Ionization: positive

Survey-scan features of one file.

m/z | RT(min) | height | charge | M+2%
559.493 | 17.32 | 1.9e1 | - | -
545.478 | 17.32 | 1.9e1 | - | -
540.438 | 17.32 | 1.6e1 | - | -
422.348 | 17.33 | 4.6e1 | - | -
700.655 | 17.33 | 3.2e1 | - | -
534.512 | 17.33 | 3.0e1 | - | -
484.482 | 17.33 | 2.1e1 | - | -
509.491 | 17.33 | 1.7e1 | - | -
1006.722 | 17.33 | 1.1e1 | - | -
703.530 | 17.33 | 1.1e1 | - | -
690.680 | 17.34 | 4.2e1 | 1 | -
714.682 | 17.34 | 3.0e1 | - | -
575.519 | 17.34 | 2.6e1 | - | -
653.683 | 17.34 | 2.2e1 | - | -
539.525 | 17.34 | 2.1e1 | - | -
569.482 | 17.34 | 1.3e1 | - | -
651.663 | 17.34 | 2.9e1 | - | -
541.558 | 17.34 | 2.1e1 | - | -
656.617 | 17.35 | 3.7e1 | - | -
639.673 | 17.35 | 2.6e1 | - | -
586.534 | 17.35 | 2.6e1 | - | -
558.499 | 17.35 | 2.5e1 | - | -
557.480 | 17.35 | 2.2e1 | - | -
326.873 | 17.35 | 2.1e1 | - | -
492.451 | 17.35 | 1.9e1 | - | -
712.899 | 17.35 | 1.2e1 | - | -
760.770 | 17.35 | 1.1e1 | - | -
704.702 | 17.36 | 4.7e1 | - | -
553.560 | 17.36 | 3.0e1 | - | -
464.391 | 17.36 | 1.2e1 | - | -
688.680 | 17.37 | 4.7e1 | - | -
600.554 | 17.37 | 3.7e1 | - | -
661.643 | 17.37 | 3.7e1 | - | -
603.559 | 17.37 | 3.0e1 | - | -
583.600 | 17.37 | 2.4e1 | - | -
569.591 | 17.37 | 2.3e1 | - | -
508.946 | 17.37 | 1.9e1 | - | -
693.719 | 17.37 | 1.9e1 | - | -
585.518 | 17.37 | 1.8e1 | - | -
462.849 | 17.37 | 1.5e1 | - | -
823.545 | 17.38 | 3.6e1 | - | -
547.490 | 17.38 | 2.8e1 | - | -
644.913 | 17.38 | 1.6e1 | - | -
724.665 | 17.38 | 1.5e1 | - | -
644.608 | 17.39 | 4.7e1 | - | -
588.552 | 17.39 | 4.3e1 | - | -
605.576 | 17.39 | 4.1e1 | - | -
512.517 | 17.39 | 3.4e1 | - | -
471.329 | 17.39 | 2.0e1 | - | -
719.730 | 17.39 | 1.9e1 | - | -
741.881 | 17.39 | 1.8e1 | - | -
170.100 | 17.39 | 1.4e1 | - | -
301.156 | 17.39 | 1.3e1 | - | -
331.213 | 17.39 | 1.3e1 | - | -
634.873 | 17.39 | 3.2e1 | - | -
508.485 | 17.39 | 2.6e1 | - | -
686.206 | 17.39 | 2.5e1 | - | -
605.895 | 17.39 | 2.5e1 | - | -
541.552 | 17.39 | 2.4e1 | - | -
530.466 | 17.39 | 2.2e1 | - | -
518.478 | 17.39 | 1.6e1 | - | -
678.688 | 17.40 | 5.1e1 | - | -
469.923 | 17.40 | 4.7e1 | - | -
602.565 | 17.40 | 4.7e1 | - | -
684.205 | 17.40 | 4.2e1 | - | -
716.712 | 17.40 | 3.0e1 | - | -
597.623 | 17.40 | 2.9e1 | - | -
629.580 | 17.40 | 2.7e1 | - | -
631.595 | 17.40 | 2.7e1 | - | -
494.478 | 17.40 | 2.2e1 | - | -
257.137 | 17.40 | 1.6e1 | - | -
681.720 | 17.40 | 1.6e1 | - | -
527.397 | 17.40 | 1.2e1 | - | -
455.309 | 17.41 | 4.5e1 | - | -
621.622 | 17.41 | 3.7e1 | - | -
676.687 | 17.41 | 3.6e1 | - | -
685.199 | 17.41 | 3.4e1 | - | -
614.555 | 17.41 | 3.4e1 | - | -
569.853 | 17.41 | 1.8e1 | - | -
124.086 | 17.41 | 1.4e1 | - | -
536.512 | 17.42 | 5.0e1 | - | -
698.222 | 17.42 | 4.9e1 | - | -
399.313 | 17.42 | 4.8e1 | - | -
628.569 | 17.42 | 4.1e1 | - | -
700.667 | 17.42 | 3.2e1 | - | -
591.574 | 17.42 | 3.0e1 | - | -
726.692 | 17.42 | 2.0e1 | - | -
508.936 | 17.42 | 1.8e1 | - | -
657.638 | 17.42 | 1.4e1 | - | -
630.594 | 17.43 | 4.9e1 | - | -
593.581 | 17.43 | 3.9e1 | - | -
510.504 | 17.43 | 3.3e1 | - | -
572.530 | 17.43 | 2.3e1 | - | -
511.499 | 17.43 | 1.8e1 | - | -
414.285 | 17.43 | 1.6e1 | - | -
480.449 | 17.43 | 1.6e1 | - | -
528.559 | 17.43 | 1.5e1 | - | -
691.148 | 17.43 | 1.4e1 | - | -
690.692 | 17.44 | 4.5e1 | - | -
561.512 | 17.44 | 2.6e1 | - | -
146.985 | 17.44 | 2.3e1 | - | -
535.499 | 17.44 | 2.0e1 | - | -
670.615 | 17.45 | 2.9e1 | - | -
689.668 | 17.45 | 2.8e1 | - | -
673.882 | 17.45 | 2.7e1 | - | -
542.559 | 17.45 | 2.6e1 | - | -
665.680 | 17.45 | 2.3e1 | - | -
365.888 | 17.45 | 1.8e1 | - | -
217.105 | 17.45 | 1.7e1 | - | -
680.697 | 17.45 | 3.3e1 | - | -
520.482 | 17.45 | 2.4e1 | - | -
573.508 | 17.45 | 2.4e1 | - | -
603.568 | 17.45 | 2.3e1 | - | -
760.762 | 17.45 | 1.5e1 | - | -
678.672 | 17.46 | 4.6e1 | - | -
612.630 | 17.46 | 2.8e1 | - | -
718.719 | 17.46 | 2.7e1 | - | -
427.292 | 17.46 | 2.5e1 | - | -
732.732 | 17.46 | 2.4e1 | - | -
637.407 | 17.46 | 2.2e1 | - | -
563.530 | 17.47 | 3.9e1 | - | -
512.511 | 17.47 | 2.9e1 | - | -
586.521 | 17.47 | 2.8e1 | - | -
471.337 | 17.47 | 2.3e1 | - | -
644.916 | 17.47 | 1.8e1 | - | -
515.357 | 17.47 | 1.6e1 | - | -
712.894 | 17.47 | 1.4e1 | - | -
579.565 | 17.48 | 5.0e1 | - | -
522.500 | 17.48 | 3.6e1 | - | -
639.669 | 17.48 | 2.9e1 | - | -
537.511 | 17.48 | 2.7e1 | - | -
537.921 | 17.48 | 2.6e1 | - | -
627.570 | 17.48 | 2.2e1 | - | -
440.937 | 17.48 | 1.4e1 | - | -
500.525 | 17.48 | 1.2e1 | - | -
111.017 | 17.48 | 9.8e0 | - | -
574.533 | 17.49 | 4.1e1 | - | -
304.980 | 17.49 | 3.8e1 | - | -
556.581 | 17.49 | 2.6e1 | - | -
259.151 | 17.49 | 2.0e1 | - | -
666.822 | 17.49 | 1.8e1 | - | -
498.490 | 17.49 | 1.7e1 | - | -
338.341 | 17.50 | 4.7e1 | - | -
637.642 | 17.50 | 3.8e1 | - | -
577.548 | 17.50 | 3.1e1 | - | -
537.519 | 17.50 | 3.0e1 | - | -
706.715 | 17.50 | 2.6e1 | - | -
691.690 | 17.50 | 2.0e1 | - | -
671.625 | 17.50 | 1.9e1 | - | -
809.853 | 17.50 | 1.7e1 | - | -
616.580 | 17.50 | 5.3e1 | - | -
401.937 | 17.50 | 4.9e1 | - | -
676.665 | 17.50 | 4.8e1 | - | -
672.638 | 17.50 | 4.0e1 | - | -
623.639 | 17.50 | 3.8e1 | - | -
663.670 | 17.50 | 3.5e1 | - | -
647.628 | 17.50 | 3.1e1 | - | -
236.981 | 17.50 | 2.0e1 | - | -
466.440 | 17.50 | 1.4e1 | - | -
540.539 | 17.51 | 5.2e1 | - | -
524.520 | 17.51 | 4.5e1 | - | -
659.615 | 17.51 | 2.5e1 | - | -
530.839 | 17.51 | 2.1e1 | - | -
558.511 | 17.51 | 2.0e1 | - | -
442.300 | 17.51 | 2.0e1 | - | -
722.413 | 17.51 | 1.1e1 | - | -
538.538 | 17.52 | 4.6e1 | - | -
595.595 | 17.52 | 4.4e1 | - | -
524.513 | 17.52 | 4.2e1 | - | -
553.552 | 17.52 | 3.4e1 | - | -
546.492 | 17.52 | 3.2e1 | - | -
510.494 | 17.52 | 2.9e1 | - | -
601.527 | 17.52 | 2.7e1 | - | -
539.532 | 17.52 | 2.4e1 | - | -
673.654 | 17.52 | 2.4e1 | - | -
523.497 | 17.52 | 2.2e1 | - | -
689.680 | 17.52 | 2.2e1 | - | -
629.579 | 17.52 | 2.0e1 | - | -
197.975 | 17.52 | 2.0e1 | - | -
528.538 | 17.52 | 2.0e1 | - | -
505.447 | 17.52 | 1.9e1 | - | -
514.537 | 17.52 | 1.9e1 | - | -
509.484 | 17.52 | 1.7e1 | - | -
149.931 | 17.52 | 1.3e1 | - | -
576.920 | 17.52 | 1.3e1 | - | -
548.512 | 17.53 | 5.2e1 | - | -
674.648 | 17.53 | 4.9e1 | - | -
413.268 | 17.53 | 4.4e1 | - | -
666.694 | 17.53 | 3.8e1 | - | -
700.680 | 17.53 | 2.9e1 | - | -
560.517 | 17.53 | 2.8e1 | - | -
555.571 | 17.53 | 2.7e1 | - | -
508.475 | 17.53 | 2.7e1 | - | -
498.498 | 17.53 | 2.5e1 | - | -
102.089 | 17.53 | 2.0e1 | - | -
508.938 | 17.53 | 1.6e1 | - | -
658.632 | 17.54 | 3.6e1 | - | -
570.584 | 17.54 | 3.1e1 | - | -
532.479 | 17.54 | 2.7e1 | - | -
694.720 | 17.54 | 2.3e1 | - | -
668.607 | 17.54 | 1.7e1 | - | -
597.491 | 17.54 | 1.5e1 | - | -
662.661 | 17.55 | 5.3e1 | - | -
652.666 | 17.55 | 5.0e1 | - | -
630.595 | 17.55 | 4.5e1 | - | -
548.518 | 17.55 | 3.7e1 | - | -
686.647 | 17.55 | 3.0e1 | - | -
684.652 | 17.55 | 2.6e1 | - | -
572.514 | 17.55 | 2.5e1 | - | -
533.480 | 17.55 | 2.1e1 | - | -
692.683 | 17.56 | 4.2e1 | - | -
658.614 | 17.56 | 3.4e1 | - | -
535.498 | 17.56 | 2.2e1 | - | -
1222.765 | 17.56 | 2.1e1 | - | -
519.458 | 17.56 | 1.6e1 | - | -
545.478 | 17.56 | 1.5e1 | - | -
531.379 | 17.56 | 1.4e1 | - | -
538.531 | 17.56 | 4.9e1 | - | -
595.605 | 17.56 | 4.3e1 | - | -
540.555 | 17.56 | 3.9e1 | - | -
534.501 | 17.56 | 3.4e1 | - | -
525.519 | 17.56 | 2.4e1 | - | -
551.541 | 17.56 | 2.2e1 | - | -
730.707 | 17.56 | 2.1e1 | - | -
170.095 | 17.56 | 1.2e1 | - | -
524.520 | 17.57 | 4.1e1 | - | -
579.573 | 17.57 | 3.4e1 | - | -
619.607 | 17.57 | 3.1e1 | - | -
570.596 | 17.57 | 2.3e1 | - | -
112.087 | 17.57 | 2.3e1 | - | -
497.492 | 17.57 | 2.0e1 | - | -
273.171 | 17.58 | 5.2e1 | - | -
644.608 | 17.58 | 4.6e1 | - | -
623.627 | 17.58 | 3.2e1 | - | -
642.598 | 17.58 | 3.2e1 | - | -
186.150 | 17.58 | 3.0e1 | - | -
522.495 | 17.58 | 2.7e1 | - | -
651.651 | 17.58 | 2.5e1 | - | -
705.831 | 17.58 | 2.1e1 | - | -
486.494 | 17.58 | 1.4e1 | - | -
675.518 | 17.58 | 1.4e1 | - | -
243.119 | 17.58 | 1.1e1 | - | -
520.491 | 17.59 | 2.8e1 | - | -
528.545 | 17.59 | 2.3e1 | - | -
629.569 | 17.59 | 1.9e1 | - | -
666.832 | 17.59 | 1.9e1 | - | -
569.853 | 17.59 | 1.8e1 | - | -
414.274 | 17.59 | 1.3e1 | - | -
145.985 | 17.60 | 2.2e1 | - | -
508.933 | 17.60 | 2.0e1 | - | -
487.363 | 17.60 | 1.8e1 | - | -
726.679 | 17.60 | 1.6e1 | - | -
102.128 | 17.61 | 3.9e1 | - | -
690.697 | 17.61 | 3.2e1 | - | -
326.878 | 17.61 | 3.0e1 | - | -
556.580 | 17.61 | 2.9e1 | - | -
1023.663 | 17.61 | 2.3e1 | - | -
561.518 | 17.61 | 2.1e1 | - | -
427.298 | 17.61 | 1.9e1 | - | -
712.676 | 17.61 | 1.8e1 | - | -
614.571 | 17.61 | 3.2e1 | - | -
573.508 | 17.61 | 2.2e1 | - | -
541.550 | 17.61 | 1.8e1 | - | -
902.723 | 17.61 | 1.7e1 | - | -
585.519 | 17.61 | 1.7e1 | - | -
668.602 | 17.61 | 1.4e1 | - | -
595.603 | 17.62 | 3.5e1 | - | -
530.843 | 17.62 | 3.3e1 | - | -
600.543 | 17.62 | 2.5e1 | - | -
1038.692 | 17.62 | 1.4e1 | - | -
610.628 | 17.63 | 4.1e1 | - | -
338.345 | 17.63 | 2.6e1 | - | -
670.618 | 17.63 | 2.5e1 | - | -
1045.778 | 17.63 | 2.1e1 | - | -
492.438 | 17.63 | 2.0e1 | - | -
766.755 | 17.63 | 1.9e1 | - | -
732.738 | 17.63 | 1.8e1 | - | -
871.776 | 17.64 | 1.8e1 | - | -
558.499 | 17.64 | 1.7e1 | - | -
1221.762 | 17.65 | 3.9e1 | - | -
469.097 | 17.65 | 3.1e1 | - | -
546.497 | 17.65 | 2.6e1 | - | -
533.472 | 17.65 | 2.2e1 | - | -
1221.737 | 17.66 | 4.8e1 | 1 | 51
676.676 | 17.66 | 4.4e1 | - | -
1074.741 | 17.66 | 3.9e1 | - | -
1142.743 | 17.66 | 3.6e1 | 1 | -
1210.733 | 17.66 | 3.2e1 | - | -
688.679 | 17.66 | 2.9e1 | - | -
705.821 | 17.66 | 2.5e1 | - | -
598.824 | 17.66 | 2.5e1 | - | -
653.668 | 17.66 | 2.4e1 | - | -
1317.699 | 17.66 | 2.0e1 | - | -
978.798 | 17.66 | 1.4e1 | - | -
660.641 | 17.67 | 4.9e1 | - | -
664.676 | 17.67 | 4.7e1 | - | -
658.627 | 17.67 | 4.1e1 | 1 | -
577.549 | 17.67 | 2.6e1 | - | -
1482.664 | 17.67 | 2.6e1 | - | -
700.676 | 17.67 | 2.3e1 | 1 | -
1113.757 | 17.67 | 2.1e1 | - | -
294.939 | 17.67 | 2.0e1 | - | -
803.786 | 17.67 | 1.8e1 | - | -
639.663 | 17.67 | 1.7e1 | - | -
679.687 | 17.67 | 1.7e1 | - | -
1178.779 | 17.67 | 5.1e1 | - | -
666.809 | 17.67 | 4.8e1 | - | -
687.660 | 17.67 | 2.6e1 | - | -
508.481 | 17.67 | 2.1e1 | - | -
719.559 | 17.67 | 1.4e1 | - | -
1314.753 | 17.68 | 3.5e1 | - | -
714.692 | 17.68 | 2.9e1 | - | -
649.653 | 17.68 | 2.5e1 | - | -
611.636 | 17.68 | 2.3e1 | - | -
547.483 | 17.68 | 2.2e1 | - | -
990.784 | 17.68 | 2.1e1 | - | -
1144.750 | 17.68 | 2.1e1 | - | -
722.419 | 17.68 | 2.0e1 | - | -
848.850 | 17.68 | 1.9e1 | - | -
1247.745 | 17.68 | 1.7e1 | - | -
1052.827 | 17.68 | 1.7e1 | - | -
870.777 | 17.69 | 5.2e1 | - | -
678.687 | 17.69 | 4.3e1 | - | -
1013.814 | 17.69 | 4.2e1 | - | -
644.611 | 17.69 | 4.1e1 | - | -
622.443 | 17.69 | 3.8e1 | - | -
593.582 | 17.69 | 3.2e1 | - | -
647.629 | 17.69 | 2.9e1 | - | -
1278.702 | 17.69 | 2.8e1 | - | -
242.927 | 17.69 | 2.8e1 | - | -
1414.682 | 17.69 | 2.5e1 | - | -
1204.738 | 17.69 | 1.7e1 | - | -
690.678 | 17.70 | 4.7e1 | - | -
945.830 | 17.70 | 4.5e1 | - | -
1006.742 | 17.70 | 4.3e1 | - | -
579.565 | 17.70 | 3.7e1 | - | -
605.574 | 17.70 | 3.4e1 | - | -
586.532 | 17.70 | 2.6e1 | - | -
841.798 | 17.70 | 2.5e1 | - | -
567.896 | 17.70 | 2.3e1 | - | -
668.621 | 17.70 | 1.8e1 | - | -
804.808 | 17.70 | 1.8e1 | - | -
556.571 | 17.70 | 1.7e1 | - | -
650.860 | 17.70 | 1.6e1 | - | -
730.741 | 17.70 | 1.5e1 | - | -
1142.729 | 17.71 | 3.9e1 | - | -
1382.739 | 17.71 | 2.7e1 | - | -
771.862 | 17.71 | 2.4e1 | - | -
431.914 | 17.71 | 2.0e1 | - | -
1518.719 | 17.71 | 1.7e1 | - | -
653.685 | 17.71 | 1.5e1 | - | -
877.847 | 17.72 | 5.2e1 | - | -
1081.818 | 17.72 | 3.8e1 | - | -
680.678 | 17.72 | 3.3e1 | - | -
559.494 | 17.72 | 2.5e1 | - | -
569.588 | 17.72 | 2.3e1 | - | -
1111.777 | 17.72 | 2.2e1 | - | -
1058.767 | 17.72 | 2.1e1 | - | -
102.090 | 17.72 | 2.0e1 | - | -
1016.785 | 17.72 | 1.5e1 | - | -
1242.669 | 17.72 | 1.3e1 | - | -
809.856 | 17.72 | 5.2e1 | - | -
674.661 | 17.72 | 5.0e1 | - | -
679.694 | 17.72 | 2.9e1 | - | -
572.521 | 17.72 | 2.6e1 | - | -
573.512 | 17.72 | 2.3e1 | - | -
446.893 | 17.72 | 2.3e1 | - | -
1249.722 | 17.72 | 1.9e1 | - | -
822.526 | 17.73 | 5.2e1 | - | -
610.631 | 17.73 | 5.2e1 | - | -
574.531 | 17.73 | 4.1e1 | - | -
702.675 | 17.73 | 3.2e1 | - | -
628.567 | 17.73 | 3.0e1 | - | -
635.875 | 17.73 | 2.0e1 | - | -
498.493 | 17.73 | 1.8e1 | - | -
518.480 | 17.73 | 1.5e1 | - | -
602.561 | 17.74 | 5.1e1 | - | -
616.583 | 17.74 | 4.5e1 | - | -
607.592 | 17.74 | 3.7e1 | - | -
553.557 | 17.74 | 3.4e1 | - | -
614.562 | 17.74 | 3.4e1 | - | -
649.643 | 17.74 | 3.1e1 | - | -
1210.706 | 17.74 | 2.7e1 | - | -
582.868 | 17.74 | 2.6e1 | - | -
587.532 | 17.74 | 2.5e1 | - | -
549.515 | 17.74 | 2.4e1 | - | -
1181.756 | 17.74 | 1.7e1 | - | -
554.565 | 17.75 | 4.9e1 | 1 | -
637.660 | 17.75 | 3.7e1 | - | -
672.637 | 17.75 | 3.3e1 | - | -
575.530 | 17.75 | 3.0e1 | - | -
647.614 | 17.75 | 2.7e1 | - | -
1217.790 | 17.75 | 2.5e1 | - | -
687.657 | 17.75 | 1.9e1 | - | -
1317.719 | 17.75 | 1.7e1 | - | -
630.596 | 17.76 | 4.6e1 | 1 | -
1110.808 | 17.76 | 3.3e1 | - | -
520.486 | 17.76 | 3.1e1 | - | -
512.514 | 17.76 | 3.0e1 | - | -
680.701 | 17.76 | 2.5e1 | - | -
